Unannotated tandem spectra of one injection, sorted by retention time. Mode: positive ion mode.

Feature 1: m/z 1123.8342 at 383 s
strong (>30%): 732.5504 733.5519 758.5599 782.5687
medium (5-30%): 184.0728 721.5462 734.5529 754.5325 755.5336 759.5576 761.5696 781.5468 783.5716
weak (<5%): 760.5760

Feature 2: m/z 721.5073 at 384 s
strong (>30%): 184.0731
medium (5-30%): 185.0760 719.2415
weak (<5%): 86.0977 124.9997

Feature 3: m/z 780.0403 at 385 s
strong (>30%): 184.0724 597.4803 721.4734 758.5648 759.5663 760.5710
medium (5-30%): 185.0747 575.4971 594.5508 638.5174 721.5518 732.5499 733.5511 734.5559

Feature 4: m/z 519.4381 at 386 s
strong (>30%): 262.2525 263.2552 519.4387
medium (5-30%): 280.2635 501.4971
weak (<5%): 69.0699 95.0861 121.1012 209.1897 250.2520 251.2546 256.2645 281.2680 501.4811

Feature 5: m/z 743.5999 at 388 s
strong (>30%): 602.5103
medium (5-30%): 184.0725 314.2765 600.5023 601.5070
weak (<5%): 313.2726 315.2798 316.2807 560.4694 575.5016 599.4991 684.4622 732.5516 741.1503

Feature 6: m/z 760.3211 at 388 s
strong (>30%): 184.0731 185.0760
medium (5-30%): 186.0774 758.1318
weak (<5%): 86.0976 124.9997 732.5501

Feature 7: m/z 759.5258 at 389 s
strong (>30%): 184.0729 185.0754
medium (5-30%): 125.0000 184.9629 757.1337
weak (<5%): 86.0976 166.0623 184.8500 495.3254 522.3518 523.3545 576.5023

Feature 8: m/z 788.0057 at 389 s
strong (>30%): 184.0731
medium (5-30%): 185.0760 186.0770 603.5323 625.5185 647.4976 745.4776
weak (<5%): 124.9981 187.0801 768.5346 770.5546 782.5685 785.5762 788.0069

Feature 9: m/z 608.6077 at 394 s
strong (>30%): 509.5029 608.6036
medium (5-30%): 253.2654 254.2478 271.2744 281.2965 282.2777 299.3040
weak (<5%): 100.1128 310.3029 507.8643 509.1629 573.4689 590.5598

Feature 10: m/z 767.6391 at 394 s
strong (>30%): 626.5173
medium (5-30%): 339.2886 340.2924 625.5161 628.1608
weak (<5%): 203.1793 265.2523 330.2787 331.2822 624.5153 627.5704 627.9472 628.5406 765.0795

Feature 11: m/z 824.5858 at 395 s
strong (>30%): 824.5851
medium (5-30%): 184.0729 625.5190 766.5347
weak (<5%): 59.0613 185.0733 186.0768 262.0499 339.2864 613.5143 627.5240 765.4585 767.5550 796.5729

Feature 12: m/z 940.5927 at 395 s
strong (>30%): 746.5650
medium (5-30%): 184.0725 940.5933

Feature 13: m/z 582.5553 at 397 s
strong (>30%): 547.4639 582.5508
medium (5-30%): 59.0625 283.2253 283.2665 284.2274 310.2414 311.2560 312.2604 313.2657 338.2790 339.2721 509.4975 565.4734

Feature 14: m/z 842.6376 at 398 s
strong (>30%): 784.5802
medium (5-30%): 184.0735 842.6312
weak (<5%): 657.5756 701.5477

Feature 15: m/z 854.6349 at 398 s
strong (>30%): 796.5809
medium (5-30%): 184.0731 854.6302
weak (<5%): 614.5237 626.5224 669.5743 755.5428 767.5374

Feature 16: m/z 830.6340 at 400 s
strong (>30%): 772.5830
medium (5-30%): 184.0733
weak (<5%): 602.5214 631.5634 645.5735 647.4996 743.5364 771.4900

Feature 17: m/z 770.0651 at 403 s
strong (>30%): 184.0727 628.5305
medium (5-30%): 613.5167 626.5145 627.5295 629.5352 734.5657 735.5698 736.5774 737.5731 756.5485
weak (<5%): 185.0753 339.2893 623.4919

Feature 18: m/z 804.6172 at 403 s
strong (>30%): 663.5307 746.5644
medium (5-30%): 184.0725 619.5643
weak (<5%): 605.5509 629.5388

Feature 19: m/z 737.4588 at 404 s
strong (>30%): 184.0735 185.0764 186.0778
weak (<5%): 124.9997 187.0804 735.2137

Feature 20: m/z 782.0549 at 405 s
strong (>30%): 184.0729 735.5691 760.5820 761.5837 762.5860
medium (5-30%): 185.0757 599.4970 640.5356 641.5359 723.4931 734.5667 736.5654 756.5497 757.5493

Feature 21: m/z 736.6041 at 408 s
strong (>30%): 184.0736 185.0764
medium (5-30%): 186.0778 734.2049
weak (<5%): 86.0977 125.0002

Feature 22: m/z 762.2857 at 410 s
strong (>30%): 184.0730 185.0760
medium (5-30%): 125.0000 186.0775 760.1397
weak (<5%): 86.0977 497.3404

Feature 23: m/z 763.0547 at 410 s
strong (>30%): 184.0736 185.0766
medium (5-30%): 186.0778
weak (<5%): 86.0977 124.9999 748.5831 760.1473 760.5803

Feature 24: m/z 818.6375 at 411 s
strong (>30%): 760.5823
medium (5-30%): 184.0732 677.5470 818.6323
weak (<5%): 810.5985

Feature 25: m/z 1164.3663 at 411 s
strong (>30%): 760.5796 761.5878 782.5667 783.5720 784.5807 1164.3555
medium (5-30%): 184.0724 723.4879 748.5849 785.5907 786.5903 806.5684 807.5707 808.5673

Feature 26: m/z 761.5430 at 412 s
strong (>30%): 184.0725 185.0748
medium (5-30%): 124.9997 184.8507 184.9622 759.1478
weak (<5%): 86.0976 166.0621 184.8658 479.3279 496.3358 497.3405 505.3458 578.5188

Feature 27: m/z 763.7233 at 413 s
strong (>30%): 184.0735 185.0764 186.0776
medium (5-30%): 761.1454
weak (<5%): 124.9997 187.0805 748.5848 749.5871 760.5884 761.5888

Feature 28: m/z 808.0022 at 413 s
strong (>30%): 184.0726 786.5972 787.6038 788.6041
medium (5-30%): 185.0764 625.5120 749.5063 749.5868
weak (<5%): 624.4976 666.5480 749.5461 761.5852 782.5725 783.5690

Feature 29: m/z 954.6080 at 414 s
strong (>30%): 760.5824
medium (5-30%): 184.0730 954.6121

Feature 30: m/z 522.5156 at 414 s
strong (>30%): 265.2705 522.5090
medium (5-30%): 264.2676 266.2731 283.2813 504.5009
weak (<5%): 211.2022 252.2673 253.2688 257.2644 282.2780 284.2846 492.4970 520.8405

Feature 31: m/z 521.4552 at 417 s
strong (>30%): 265.2710 521.4572
medium (5-30%): 264.2660 503.4983
weak (<5%): 83.0852 121.1011 211.2067 237.2383 252.2682 253.2703 282.2774 283.2794 285.2393 491.4994

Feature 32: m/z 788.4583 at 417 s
strong (>30%): 184.0726 185.0755
medium (5-30%): 186.0768 786.0685
weak (<5%): 86.0971 124.9994 523.3547 524.3587

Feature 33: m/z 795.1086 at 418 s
strong (>30%): 786.5976
medium (5-30%): 184.0726 653.5409 654.5439 787.6015
weak (<5%): 651.5351 652.5340 760.5780 761.5844 762.5843 785.5791

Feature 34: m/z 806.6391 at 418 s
strong (>30%): 184.0724 665.5455 748.5808
medium (5-30%): 623.5006 719.5399 747.4891 786.5984
weak (<5%): 391.3231 504.3427 578.5168 651.5328 763.4396 785.5880 804.0146

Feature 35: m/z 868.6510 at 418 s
strong (>30%): 810.5948
medium (5-30%): 184.0717 628.5331 769.5520 868.6434
weak (<5%): 627.5320 683.5945 727.5673

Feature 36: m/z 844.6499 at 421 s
strong (>30%): 786.5989
medium (5-30%): 184.0731 844.6514

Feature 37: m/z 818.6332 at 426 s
strong (>30%): 760.5829
medium (5-30%): 184.0730 633.5779 677.5485

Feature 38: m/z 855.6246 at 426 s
strong (>30%): 627.5304 768.5503
medium (5-30%): 341.3027 615.5364 756.5486 855.6238
weak (<5%): 184.0732 766.0948 795.5041 797.5817 797.6480

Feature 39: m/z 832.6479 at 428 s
strong (>30%): 774.5975
medium (5-30%): 184.0730 649.5148 773.5060
weak (<5%): 604.5413 627.5303 647.5883 691.5547 745.5483

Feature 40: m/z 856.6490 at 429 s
strong (>30%): 798.5980
medium (5-30%): 184.0722 769.5461 856.6522
weak (<5%): 615.5246 616.5303 627.5313 628.5325 671.5950 757.5547 773.5348 796.5109 796.5778

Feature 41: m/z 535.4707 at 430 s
strong (>30%): 264.2681 265.2712
medium (5-30%): 252.2681 253.2709 282.2786 283.2822 505.5139 517.5142
weak (<5%): 67.0571 270.2789 271.2810 279.2875

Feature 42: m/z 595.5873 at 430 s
strong (>30%): 59.0634 595.5839
medium (5-30%): 282.2781 339.2895 340.2921 537.5322 560.4744
weak (<5%): 281.2959 285.2428 299.3049 325.2751 326.2777 578.4775 593.6782

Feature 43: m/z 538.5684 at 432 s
strong (>30%): 281.2955 282.2826 283.2821 299.3061 300.3095
medium (5-30%): 520.5262
weak (<5%): 254.2486 255.2506 310.3138 311.3138 328.3396 536.8153

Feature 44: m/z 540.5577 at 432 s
strong (>30%): 283.2828 284.2890 522.5221
medium (5-30%): 256.2626 266.2820 281.2955 282.2793 282.2985 285.2867 299.3027 300.3095 301.3111 302.3065 504.5148

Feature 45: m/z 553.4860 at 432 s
strong (>30%): 264.2685 265.2719 517.5161 535.5245
medium (5-30%): 252.2685 253.2719 282.2792 283.2824 505.5168
weak (<5%): 82.0665 270.2789 271.2823 533.8135 534.5239

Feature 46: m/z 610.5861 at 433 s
strong (>30%): 312.2612 338.2767 339.2809 575.4913
medium (5-30%): 59.0630 283.2629 311.2559 313.2629 337.2737 340.2917 341.2931 537.5343 593.5036
weak (<5%): 282.2789

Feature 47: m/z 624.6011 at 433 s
strong (>30%): 537.5324
medium (5-30%): 281.2947 282.2789 299.3061 624.5991
weak (<5%): 88.0764 519.5214

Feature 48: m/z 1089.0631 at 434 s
strong (>30%): 534.5221 537.5314
medium (5-30%): 552.5322 1089.0536
weak (<5%): 264.2683 281.2944 282.2784 299.3053 516.5103 535.8206

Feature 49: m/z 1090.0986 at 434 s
strong (>30%): 537.5330 538.5366
medium (5-30%): 282.2802 534.5225 535.5258 552.5326 553.5344
weak (<5%): 264.2687 281.2944 283.2817 299.3052 300.3083 516.5125 517.5148

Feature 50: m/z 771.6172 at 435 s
strong (>30%): 630.5495
medium (5-30%): 629.5471
weak (<5%): 184.0730 628.5336

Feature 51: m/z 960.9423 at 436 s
strong (>30%): 424.4138 537.5326 960.9344
medium (5-30%): 338.3730 382.4040
weak (<5%): 184.0742 281.2960 282.2818 299.3046 862.6223 900.5749

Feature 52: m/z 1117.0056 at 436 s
strong (>30%): 534.5229 537.5334 552.5331
medium (5-30%): 264.2684 538.5346 812.6072 1116.9985
weak (<5%): 516.5111 562.5160 563.5338 575.4625 776.5898 813.6120 834.5892

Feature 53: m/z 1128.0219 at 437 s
strong (>30%): 537.5339
medium (5-30%): 574.5139 575.4692 575.5184
weak (<5%): 281.2946 282.2770 299.3061 537.3915 562.5128 563.5106 576.4694 576.5197 587.4611 788.6018

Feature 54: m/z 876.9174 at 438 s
strong (>30%): 340.3931 876.9163
medium (5-30%): 537.5343 577.5150
weak (<5%): 184.0722 281.2947 298.3412 603.5328 817.5092

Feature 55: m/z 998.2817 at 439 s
strong (>30%): 998.2833
medium (5-30%): 281.0511 341.0146 355.0722 371.0988 429.0857 445.1214 503.1062 963.2532
weak (<5%): 221.0836 266.9969 519.1367 762.5894 963.2249

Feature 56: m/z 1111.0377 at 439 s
strong (>30%): 559.5137 1111.0437
medium (5-30%): 515.4160 523.4677 532.4392 558.5078 570.4999 630.5527 771.5723 812.6102 813.6165
weak (<5%): 285.2393 299.2584 515.3959

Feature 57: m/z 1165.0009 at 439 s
strong (>30%): 574.5154 613.4756 1165.0020
weak (<5%): 573.5340 575.4897 600.5280 601.4808 602.4800 609.5331 610.5328 796.5818 813.6050 824.6088 825.6118

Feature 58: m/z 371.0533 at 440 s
strong (>30%): 116.9678 195.0360 371.0535
medium (5-30%): 114.9499 268.2620 310.9936 329.0041 353.0446
weak (<5%): 59.0639 134.9719 237.0782 268.9471

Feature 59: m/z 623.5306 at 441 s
strong (>30%): 59.0637 623.5303
medium (5-30%): 311.2632 313.2643 588.5093 606.5004
weak (<5%): 159.1170 299.2560 312.2579 328.2845 339.2914 349.2725 352.2567 588.4887

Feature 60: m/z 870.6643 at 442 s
strong (>30%): 812.6108
medium (5-30%): 184.0737 870.6654

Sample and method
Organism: Homo sapiens
Sample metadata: strain: Huh-7; method: positive mode QTOF; material: cultured liver cells
Data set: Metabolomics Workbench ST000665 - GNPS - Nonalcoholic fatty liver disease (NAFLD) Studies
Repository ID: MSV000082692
